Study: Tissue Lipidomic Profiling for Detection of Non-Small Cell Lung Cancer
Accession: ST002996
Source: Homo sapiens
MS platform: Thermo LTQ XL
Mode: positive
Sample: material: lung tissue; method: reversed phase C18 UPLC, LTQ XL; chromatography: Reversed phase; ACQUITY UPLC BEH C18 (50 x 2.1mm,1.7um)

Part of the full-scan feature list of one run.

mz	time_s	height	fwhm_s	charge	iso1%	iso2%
926.831	1030	5.2e5	15	-	-	-
718.661	1030	5.0e5	7	1	55	7
102.128	1032	3.0e5	5	-	-	-
952.846	1032	2.5e5	9	1	61	-
744.675	1034	8.8e4	5	1	24	4
1499.429	1034	8.2e4	5	-	-	-
121.123	1035	4.7e5	5	-	-	-
862.798	1035	7.5e4	7	1	31	6
927.834	1036	3.3e5	14	-	-	-
121.123	1038	4.7e5	5	-	-	-
100.316	1039	6.5e4	11	-	-	-
876.815	1042	1.7e6	8	1	62	20
902.830	1042	1.1e6	9	1	63	21
850.800	1042	1.1e6	8	1	58	17
824.783	1043	3.8e5	8	1	56	5
928.845	1045	2.2e5	12	1	57	7
668.643	1045	2.2e5	7	1	43	3
369.356	1045	1.8e5	7	1	24	-
694.659	1045	9.0e4	7	1	7	3
1319.254	1046	4.8e5	8	1	99	46
720.674	1047	9.7e4	5	1	25	4
746.691	1049	2.2e5	7	1	53	5
772.706	1051	1.0e5	5	1	29	5
103.112	1051	9.5e4	16	-	-	-
102.128	1053	3.3e5	16	-	-	-
878.829	1058	4.3e5	7	1	59	9
904.845	1058	3.9e5	8	1	60	11
102.128	1058	3.4e5	7	-	-	-
852.812	1059	1.7e5	7	1	40	5
177.036	1061	1.0e5	55	-	-	-
121.123	1062	5.8e5	8	-	-	-
102.128	1062	3.7e5	7	-	-	-
171.151	1065	6.6e4	16	-	-	-
177.035	1066	9.7e4	8	-	-	-
121.123	1068	6.1e5	4	-	-	-
102.128	1069	3.5e5	4	-	-	-
103.112	1069	1.1e5	15	-	-	-
102.128	1073	3.7e5	14	-	-	-
